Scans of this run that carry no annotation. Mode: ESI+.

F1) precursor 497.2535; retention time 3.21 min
strong (25-100%) at m/z 479.2458	495.2403	497.2586.
weak (0-25%) at m/z 81.0321	167.0706	201.0822	201.9714	261.1064	265.1019	267.0901	283.1411	294.0512	337.1086	352.0639	368.9342	380.9290	394.9895	396.1271	414.1160	438.2377	463.1709	480.2487.

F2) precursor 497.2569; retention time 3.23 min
strong (25-100%) at m/z 479.2476	497.2551.
weak (0-25%) at m/z 120.9595	177.0538	210.0603	243.0601	267.0840	268.1053	311.0735	337.1038	358.9994	370.1920	379.1027	414.0555	417.1646	437.2290	438.2484	453.2009	480.2488	481.2484	482.1101	495.2407.

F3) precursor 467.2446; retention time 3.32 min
strong (25-100%) at m/z 435.2164	467.2442.
weak (0-25%) at m/z 104.0978	167.0686	188.0959	241.0448	245.0296	247.1151	260.0750	268.1586	269.0734	271.1831	392.1695	407.2013	435.3632	436.2236	437.2213	465.2191.

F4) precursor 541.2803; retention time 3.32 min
strong (25-100%) at m/z 523.2694	541.2814.
weak (0-25%) at m/z 161.0552	167.0696	181.0494	181.0983	233.0800	237.0329	242.0362	270.1193	277.0947	281.1360	283.0667	293.1134	329.0884	337.1133	349.2580	449.0309	482.2622	497.2338	524.2750	539.2695.

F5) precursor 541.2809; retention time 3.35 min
strong (25-100%) at m/z 481.2616	523.2737	541.2828.
weak (0-25%) at m/z 150.0456	175.0399	181.0475	181.0892	186.0628	193.0826	267.0821	267.1586	273.0224	323.0555	339.1925	351.0688	375.9102	399.0398	497.2336	524.2714	525.2892	539.1937	539.2672.

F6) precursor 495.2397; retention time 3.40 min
strong (25-100%) at m/z 495.2403.
weak (0-25%) at m/z 103.0388	124.0508	149.0603	171.0318	184.0701	202.1060	207.0462	215.0641	234.0711	246.0759	249.0259	249.1013	255.0580	255.1161	272.0106	281.0766	337.1011	366.1212	418.9186	437.2351	479.2550.

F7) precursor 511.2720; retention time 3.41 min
strong (25-100%) at m/z 479.2463	511.2735.
weak (0-25%) at m/z 105.0356	124.0349	125.0590	163.0726	172.8832	181.0556	217.0400	261.1092	267.1547	283.1069	291.0759	303.9096	315.0844	334.1284	337.1010	380.9918	383.0074	410.1307	480.2533	481.2470.

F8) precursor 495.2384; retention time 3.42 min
strong (25-100%) at m/z 437.2320	495.2419.
weak (0-25%) at m/z 121.0077	149.0573	163.0727	189.0929	239.0590	249.1069	251.1225	281.1406	284.0734	293.0950	293.9494	310.0988	337.0987	344.9379	359.0565	385.9441	411.0130	435.2284	465.1989	479.2396.

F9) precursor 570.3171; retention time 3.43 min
strong (25-100%) at m/z 181.0487	570.3163.
weak (0-25%) at m/z 167.0702	199.0529	211.0480	219.1010	225.1170	231.1036	242.1913	249.1126	251.1261	277.1017	319.1179	325.0977	331.0313	337.1024	393.0065	469.0437	524.3016	551.0904	567.2957	568.2350.

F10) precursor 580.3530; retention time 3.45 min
strong (25-100%) at m/z 267.1545	337.1010	338.1079.
weak (0-25%) at m/z 87.0424	206.0849	219.0859	249.1064	265.1034	265.1399	267.1161	267.2924	268.1583	323.1513	337.1405	339.1259	365.1332	387.9459	405.1100	405.1608	475.5017	525.2852	526.2895.

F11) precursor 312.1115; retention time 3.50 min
strong (25-100%) at m/z 149.0578.
weak (0-25%) at m/z 105.0345	108.0395	119.0852	137.0940	150.0616	157.0939	159.0777	166.0795	167.0672	175.1091	210.1117	215.0763	223.0952	225.0898	227.0664	231.0511	233.0863	249.0627	249.1095	253.1068	269.1179.

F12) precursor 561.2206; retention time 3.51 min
strong (25-100%) at m/z 133.0850	231.0528	249.0649	387.1309.
weak (0-25%) at m/z 89.0575	131.0711	175.0973	181.0462	195.0326	213.0412	243.0571	249.1096	269.0887	297.1187	325.1862	337.1025	338.1073	365.1371	371.1510	388.1371	389.1015	405.1377.

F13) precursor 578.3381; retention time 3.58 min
strong (25-100%) at m/z 267.1548	337.1025	365.1370.
weak (0-25%) at m/z 87.0429	103.0375	131.0730	249.1190	261.1095	262.1098	265.1042	265.1429	266.1153	268.1020	279.1181	306.0994	322.9969	334.1645	338.1084	365.0896	366.1292	377.1133	407.0536.

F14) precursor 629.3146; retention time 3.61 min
strong (25-100%) at m/z 627.3181	629.3229.
weak (0-25%) at m/z 139.0358	239.0859	247.1264	291.1206	324.9380	337.1078	338.1066	342.1725	382.1024	383.1881	393.0959	397.1660	413.0702	417.1223	425.1188	491.1615	583.3005	595.6933	611.3198	627.2520.

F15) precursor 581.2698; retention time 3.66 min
strong (25-100%) at m/z 267.1561.
weak (0-25%) at m/z 268.1584	337.1039.

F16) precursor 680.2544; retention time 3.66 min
strong (25-100%) at m/z 337.1039	365.1342.
weak (0-25%) at m/z 160.0411	177.1132	181.0497	337.1607	338.1044	339.1112	366.0965	366.1401	367.1374.

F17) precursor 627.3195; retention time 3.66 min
strong (25-100%) at m/z 627.3195.
weak (0-25%) at m/z 123.0404	181.0506	193.1180	217.0811	241.0809	267.1552	309.1343	309.1820	311.1830	313.1656	325.2042	371.1062	381.1922	384.1347	401.1393	436.5344	524.0411	534.2796	569.3150	625.2946	625.3345.

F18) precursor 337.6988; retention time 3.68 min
strong (25-100%) at m/z 89.0597	118.0841	137.0592	181.0522	184.0307	201.1201	218.1002	225.0892	232.1030	233.0728	239.1292	243.0030	249.1130	259.0847	260.0455	271.1336	277.0956	277.1414	284.1288	301.0593	315.1560	336.1436.

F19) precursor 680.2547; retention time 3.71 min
strong (25-100%) at m/z 337.1026	365.1346	366.1393.
weak (0-25%) at m/z 181.0496	338.1090	367.1418.

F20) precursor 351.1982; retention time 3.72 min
strong (25-100%) at m/z 160.0427.
weak (0-25%) at m/z 107.0518	114.0386	124.0787	151.0414	156.0310	161.0460	167.0560	177.1095	181.0484	181.1222	191.0859	192.0695	195.1003	232.0717	235.1343	281.0245	303.1235	333.2556	336.1754	336.6631	349.1524.

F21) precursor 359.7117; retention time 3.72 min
strong (25-100%) at m/z 105.0329	163.0753	337.1689.
weak (0-25%) at m/z 89.0611	133.0840	164.0812	165.0546	167.0717	177.1113	178.1090	181.0505	189.0721	198.0943	205.0902	217.0867	233.0654	240.1030	277.0972	301.0798	303.1157	315.1450	315.1753.

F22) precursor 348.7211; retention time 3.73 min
strong (25-100%) at m/z 160.0425.
weak (0-25%) at m/z 87.0246	87.0416	89.0617	114.0349	116.9833	127.0384	133.1040	155.0703	179.0872	191.0830	207.0665	209.1183	215.1039	218.0638	229.0480	237.1035	239.1009	258.0749	305.1313	336.0804	343.1523.

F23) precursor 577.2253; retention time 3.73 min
strong (25-100%) at m/z 337.1033	365.1331	577.2263.
weak (0-25%) at m/z 127.0461	178.0047	223.1255	227.1320	233.0796	240.0845	261.1092	262.1107	263.1167	265.1400	268.1583	307.1547	309.1696	338.1045	359.9092	366.1317	388.1506	428.1177	555.1682.

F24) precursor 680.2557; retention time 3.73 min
strong (25-100%) at m/z 337.1035	365.1353.
weak (0-25%) at m/z 338.1039	366.1377.

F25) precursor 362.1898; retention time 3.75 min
strong (25-100%) at m/z 105.0329	163.0764	181.0502.
weak (0-25%) at m/z 106.0369	120.0758	121.0670	131.0513	137.0557	143.1067	150.1004	164.0787	165.0788	189.0189	193.0433	214.0404	215.0203	225.0366	243.1023	247.1444	251.0775	292.1955	362.1863.

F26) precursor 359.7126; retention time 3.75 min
strong (25-100%) at m/z 105.0337	163.0749	181.0514.
weak (0-25%) at m/z 85.0265	106.0378	131.0870	151.0767	153.0915	161.0363	165.0890	173.0806	179.0376	194.0435	197.0142	207.0614	240.1096	241.1142	261.1447	284.1314	303.1081	336.0665	357.1864.

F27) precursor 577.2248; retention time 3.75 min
strong (25-100%) at m/z 261.1084	337.1041	365.1336	577.2195.
weak (0-25%) at m/z 161.0627	181.0537	221.0793	233.0791	235.0907	263.0928	265.0957	265.1412	267.1519	291.1212	338.1076	350.1174	365.0208	366.1376	373.0815	431.0756	450.1831	466.0253.

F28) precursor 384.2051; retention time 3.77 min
strong (25-100%) at m/z 384.2039.
weak (0-25%) at m/z 89.0583	119.0838	133.0847	134.0961	149.0612	169.0411	195.1151	197.0640	199.1596	221.1420	225.0824	231.0546	260.8693	266.1378	281.0880	281.1371	331.1636	333.2436	337.6792	381.6921	382.2129.

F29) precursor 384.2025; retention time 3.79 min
strong (25-100%) at m/z 133.0859	177.1149	384.2055.
weak (0-25%) at m/z 97.0660	125.0560	155.0373	178.0939	189.0380	196.0776	211.0912	215.0658	242.0911	247.1044	251.0852	283.1735	309.0815	323.0941	329.1245	350.1820	381.2232	381.6924	382.1983.

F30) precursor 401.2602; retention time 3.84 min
strong (25-100%) at m/z 89.0618	123.0769	133.0876	167.0714	177.1219	179.1158	222.0152	231.0738	251.0774	255.0523	267.0487	269.0328	277.0961	305.1588	323.1320	327.1398	330.1043	338.1973	350.1169	381.1916	381.6956.
weak (0-25%) at m/z 245.0994.

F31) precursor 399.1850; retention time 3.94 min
strong (25-100%) at m/z 211.0892	229.0904	247.1017.
weak (0-25%) at m/z 155.0553	191.0750	193.0702	194.0724	195.0671	212.0867	213.0826	230.0924	231.0873	248.1043	249.1002	337.1854	381.1750	383.1744	399.1836.

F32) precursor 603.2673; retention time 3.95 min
strong (25-100%) at m/z 245.0689	263.0788	415.1622.
weak (0-25%) at m/z 227.0584	264.0821	281.0896	416.1655	417.1689	433.1738.

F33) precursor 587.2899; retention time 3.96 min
strong (25-100%) at m/z 399.1846	400.1869.
weak (0-25%) at m/z 229.0914	247.1016	263.0793	381.1735	382.1761	401.1853.

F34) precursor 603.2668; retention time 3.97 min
strong (25-100%) at m/z 227.0581	245.0692	263.0790	415.1621.
weak (0-25%) at m/z 246.0717	264.0836	281.0898	365.1345	416.1656	417.1687	433.1743.

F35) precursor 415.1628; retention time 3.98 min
strong (25-100%) at m/z 209.0468	227.0585	245.0684	263.0788.
weak (0-25%) at m/z 153.0216	189.0410	190.0539	207.0544	228.0581	246.0716	264.0815	281.0897.

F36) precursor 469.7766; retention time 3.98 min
strong (25-100%) at m/z 89.0585	133.0837	177.1120	221.1310	245.0677	261.1056	263.0779	283.1471	375.2074	467.2315	467.2623	468.2618.
weak (0-25%) at m/z 135.0951	149.0569	210.1128	227.0564	261.0484	265.1642	279.1545	343.0935	351.1802	411.1598.

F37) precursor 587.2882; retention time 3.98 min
strong (25-100%) at m/z 263.0798	399.1836	400.1871	401.1870.
weak (0-25%) at m/z 154.0623	161.0637	181.0501	227.0556	229.0922	245.0684	247.1067	281.0923	297.0924	313.1603	337.1139	338.1055	381.1707	382.1761	383.1740	415.1673	416.1619	585.2932.

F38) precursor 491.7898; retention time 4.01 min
strong (25-100%) at m/z 133.0817	134.0847	144.0766	166.0875	177.1115	181.0464	185.0767	239.1456	283.1414	283.1738	490.1607.
weak (0-25%) at m/z 93.0693	178.1279	221.1366	251.1264	263.0758	265.1386	307.0827	347.1716	352.1034	360.1472	425.2220.

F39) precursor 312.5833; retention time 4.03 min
strong (25-100%) at m/z 105.0332	149.0593	181.0486.
weak (0-25%) at m/z 95.0887	155.0687	161.1276	191.1062	197.0115	197.0800	199.0794	201.0099	211.0744	215.0217	219.0145	225.0928	229.0001	237.0274	237.0901	247.0090	259.0435	267.0859	287.0486.

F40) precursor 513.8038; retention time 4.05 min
strong (25-100%) at m/z 133.0852	177.1111	181.0450	221.1382	233.0764	283.1761	305.1399.
weak (0-25%) at m/z 89.0609	144.0769	182.0522	199.0570	233.0291	239.1475	265.1638	306.1354	307.1194	307.1549	344.1112	345.1183	511.1501	511.2386	512.2692.

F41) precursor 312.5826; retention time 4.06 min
strong (25-100%) at m/z 105.0328	149.0596	179.0042	181.0490	215.0204.
weak (0-25%) at m/z 160.9882	175.1115	182.0495	197.0084	205.0982	211.0707	225.0917	229.0287	237.0266	249.0448	251.0742	267.0663	269.0821	280.0215	285.0653	295.0473	298.0395.

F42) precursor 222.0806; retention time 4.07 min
strong (25-100%) at m/z 105.0329	199.0454.
weak (0-25%) at m/z 103.0218	106.0382	119.0372	121.0368	145.0118	147.0495	148.0492	149.0580	150.0663	163.0225	165.0579	173.0187	181.0333	183.0330	189.0352	191.0779	200.0450	201.0428	202.0475	207.0472.

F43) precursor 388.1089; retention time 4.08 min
strong (25-100%) at m/z 105.0338	149.0607	181.0477	197.0142	207.0555	215.0201	230.0685	249.0424	267.0522	282.0810	285.0634	355.1059.
weak (0-25%) at m/z 106.0348	160.9885	167.0723	178.9999	185.0890	225.0631	268.0541	311.0764	371.0856	372.0862.

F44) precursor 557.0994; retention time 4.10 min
strong (25-100%) at m/z 285.0627	347.0112	365.0203.
weak (0-25%) at m/z 133.0863	144.0821	181.0469	184.0725	197.0131	199.0928	215.0238	233.0790	249.0388	267.0519	269.0901	345.1294	347.1429	348.0148	348.1866	349.0163	349.1681	366.0219	367.0196.

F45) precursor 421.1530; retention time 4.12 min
strong (25-100%) at m/z 105.0340	149.0593	247.0838.
weak (0-25%) at m/z 149.1478	151.0359	171.0648	181.0508	187.1039	189.9873	203.1113	209.0345	211.0672	211.0947	217.0677	225.0598	229.0708	230.0685	233.0775	249.0930	279.0545	290.1318	393.1328.

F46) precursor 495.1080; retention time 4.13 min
strong (25-100%) at m/z 151.0390	185.0801	285.0629.
weak (0-25%) at m/z 109.0269	125.0617	127.0407	141.0530	153.0547	154.0625	181.0457	197.0124	211.0791	215.0210	225.1002	233.0751	267.0522	269.0839	283.1530	286.0652	295.0813	303.0327	322.1052.

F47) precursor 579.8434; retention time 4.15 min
strong (25-100%) at m/z 89.0581	133.0868	177.1122	233.0758	265.1393	337.1002	365.1307	366.1382	367.1420	367.2118	571.3306.
weak (0-25%) at m/z 87.0436	144.0788	221.1395	232.1229	263.1252	283.1736	365.1606	368.1493	421.1583	576.8272	578.2550.

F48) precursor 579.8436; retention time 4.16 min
strong (25-100%) at m/z 89.0603	133.0852	177.1100	188.1020	283.1753	337.1008	365.1352	366.1357	367.1385.
weak (0-25%) at m/z 134.0897	151.0374	179.0688	221.1472	233.0771	265.1544	267.1538	347.1062	368.9843	421.1537	435.2339	517.2531	578.2929.

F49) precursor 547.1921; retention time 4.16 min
strong (25-100%) at m/z 337.1026.
weak (0-25%) at m/z 233.0776	338.1058.

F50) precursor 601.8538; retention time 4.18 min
strong (25-100%) at m/z 89.0600	133.0869	151.0359	152.0440	166.0861	177.1113	178.1199	210.1145	217.1244	221.1357	232.1274	233.0781	261.1120	283.1765	328.6642	337.1142	345.1353	365.1337	407.0609	525.4788	581.3339	593.3350.

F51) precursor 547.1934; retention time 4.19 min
strong (25-100%) at m/z 337.1038.
weak (0-25%) at m/z 233.0767	338.1075.

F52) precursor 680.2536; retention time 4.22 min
strong (25-100%) at m/z 337.1023	365.1342.
weak (0-25%) at m/z 338.1061	365.1886	365.2221	366.1394.

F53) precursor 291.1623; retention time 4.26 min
strong (25-100%) at m/z 193.0910	194.0925.
weak (0-25%) at m/z 93.0721	132.9976	140.0640	146.0249	173.0469	175.0849	177.0801	179.1036	195.0900	197.0089	204.7729	209.0681	219.1060	230.8638	231.1062	232.1049	233.1031	257.1407	273.1502	274.1699.

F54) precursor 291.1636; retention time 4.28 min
strong (25-100%) at m/z 193.0923.
weak (0-25%) at m/z 91.0565	139.0585	157.0711	173.0481	175.0826	176.0814	177.0828	190.9501	191.0583	194.0933	195.0885	209.0677	213.0981	231.1074	255.1432	273.1520	274.1529.

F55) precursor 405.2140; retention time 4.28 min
strong (25-100%) at m/z 191.0602	209.0695.
weak (0-25%) at m/z 115.0228	133.0979	137.0286	143.0696	155.0351	169.0324	172.0961	173.0494	192.0675	197.0120	210.0718	213.0445	218.0749	227.0744	263.1190	275.1389	291.0246	325.1387	346.1578	385.2785.

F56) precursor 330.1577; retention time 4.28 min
strong (25-100%) at m/z 105.0330	149.0598	209.0687.
weak (0-25%) at m/z 106.0364	131.0468	131.0852	135.0810	150.0653	155.0404	155.0860	173.0451	175.0821	191.0568	193.0893	210.0711	215.0234	216.1112	226.0645	231.1115	233.1054	234.1194	242.0923.

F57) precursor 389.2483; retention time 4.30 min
strong (25-100%) at m/z 389.2480.
weak (0-25%) at m/z 108.0198	146.0688	149.0277	157.0731	167.0634	179.0660	189.0665	193.0929	204.0628	215.0293	221.0659	228.0750	229.0042	231.0503	231.1035	257.1420	268.2371	273.1617	275.1547	315.8848	373.1943.

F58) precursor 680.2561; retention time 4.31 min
strong (25-100%) at m/z 337.1046	365.1349.
weak (0-25%) at m/z 338.1041	365.1924	366.1381	367.1422.

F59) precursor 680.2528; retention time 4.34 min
strong (25-100%) at m/z 337.1028	365.1346.
weak (0-25%) at m/z 338.1049	366.1396.

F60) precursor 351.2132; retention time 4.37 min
strong (25-100%) at m/z 351.2100.
weak (0-25%) at m/z 107.0876	135.0807	140.0506	147.1191	149.0579	158.0202	159.0995	164.9179	189.0249	197.1350	199.0439	202.0470	216.9727	221.0855	251.0728	268.1120	305.0304	333.1286	333.2149	334.1991	349.1925.

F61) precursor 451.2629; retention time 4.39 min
strong (25-100%) at m/z 451.2630.
weak (0-25%) at m/z 100.0452	125.0675	129.0575	149.0573	185.0928	194.0556	199.0214	209.1089	225.0437	225.0936	225.1216	241.0656	247.0870	259.0825	277.0936	295.1554	307.1750	369.2019	404.9958	433.2520	449.2513.

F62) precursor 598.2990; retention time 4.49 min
strong (25-100%) at m/z 184.0723.
weak (0-25%) at m/z 89.0612	119.0878	147.0526	167.1072	186.0752	197.0305	205.0770	219.1371	221.1503	234.8346	241.1439	249.0441	333.2080	337.1010	365.1363	385.0835	389.1069	419.7566	551.2998	595.3430	598.3001.

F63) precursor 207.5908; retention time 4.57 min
strong (25-100%) at m/z 107.0484	183.0491.
weak (0-25%) at m/z 81.0718	116.9345	118.0210	123.0132	134.0193	143.0251	147.0266	152.0292	155.0366	158.0508	161.0715	165.0398	171.0216	178.9949	186.0518	189.0309	191.0543	193.0616	199.0369	203.0363.

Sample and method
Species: Homo sapiens
MS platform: maXis
Study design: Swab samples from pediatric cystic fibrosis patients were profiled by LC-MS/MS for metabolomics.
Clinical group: pediatric cystic fibrosis
Method: maXis LC-MS/MS
Data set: Pediatric CF samples
Accession: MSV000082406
